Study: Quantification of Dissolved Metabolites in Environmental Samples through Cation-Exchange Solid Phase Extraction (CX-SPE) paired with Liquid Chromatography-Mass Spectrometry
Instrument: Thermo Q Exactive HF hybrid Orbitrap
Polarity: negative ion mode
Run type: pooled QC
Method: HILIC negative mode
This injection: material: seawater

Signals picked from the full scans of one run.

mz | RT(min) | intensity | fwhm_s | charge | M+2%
145.051 | 21.15 | 1.5e6 | 119 | - | -
148.051 | 21.15 | 1.1e6 | 120 | 1 | -
122.035 | 21.15 | 1.0e6 | 65 | 1 | -
136.051 | 21.15 | 1.0e6 | 120 | - | -
92.024 | 21.15 | 9.7e5 | 120 | - | -
131.036 | 21.15 | 9.1e5 | 66 | - | -
120.056 | 21.15 | 8.8e5 | 66 | 1 | 6
163.062 | 21.15 | 8.6e5 | 119 | - | -
121.051 | 21.15 | 8.5e5 | 41 | 1 | -
134.035 | 21.15 | 8.3e5 | 120 | 1 | -
82.029 | 21.15 | 8.1e5 | 36 | - | -
105.045 | 21.15 | 7.8e5 | 89 | - | -
82.040 | 21.15 | 7.2e5 | 300 | - | -
118.040 | 21.15 | 7.0e5 | 152 | - | -
81.045 | 21.15 | 6.9e5 | 205 | 1 | -
130.040 | 21.15 | 6.7e5 | 121 | - | -
107.024 | 21.15 | 6.6e5 | 65 | - | -
150.067 | 21.15 | 6.4e5 | 120 | - | -
110.035 | 21.15 | 5.7e5 | 120 | - | -
123.056 | 21.15 | 5.7e5 | 202 | - | -
171.067 | 21.15 | 5.7e5 | 121 | - | -
175.062 | 21.15 | 5.6e5 | 120 | - | -
133.051 | 21.15 | 5.4e5 | 73 | - | -
108.019 | 21.15 | 5.1e5 | 65 | - | -
159.067 | 21.15 | 5.0e5 | 166 | - | -
121.040 | 21.15 | 4.6e5 | 120 | - | -
162.067 | 21.15 | 4.5e5 | 113 | - | -
147.067 | 21.15 | 3.9e5 | 151 | - | -
189.078 | 21.15 | 3.9e5 | 119 | - | -
97.040 | 21.15 | 3.9e5 | 120 | - | -
186.078 | 21.15 | 3.8e5 | 174 | 1 | -
149.046 | 21.15 | 3.7e5 | 120 | - | -
138.067 | 21.15 | 3.5e5 | 119 | - | -
111.055 | 21.15 | 3.5e5 | 120 | - | -
137.035 | 21.15 | 3.4e5 | 69 | - | -
68.013 | 21.16 | 1.3e6 | 65 | - | -
124.051 | 21.16 | 5.6e5 | 120 | - | -
94.992 | 21.16 | 5.1e5 | 236 | - | -
98.024 | 21.16 | 5.0e5 | 120 | - | -
125.035 | 21.16 | 4.3e5 | 87 | - | -
95.024 | 21.29 | 5.8e5 | 88 | - | -
61.001 | 21.29 | 4.0e5 | 26 | - | -
99.019 | 21.29 | 3.9e5 | 157 | - | -
75.008 | 21.31 | 3.9e5 | 681 | - | -
61.001 | 21.41 | 3.6e5 | 5 | - | -
65.013 | 21.44 | 1.1e6 | 121 | - | -
86.024 | 21.44 | 5.7e5 | 193 | - | -
93.008 | 21.44 | 3.9e5 | 66 | - | -
105.045 | 21.49 | 7.4e5 | 15 | - | -
95.024 | 21.49 | 5.6e5 | 7 | - | -
96.976 | 21.49 | 3.2e5 | 13 | - | -
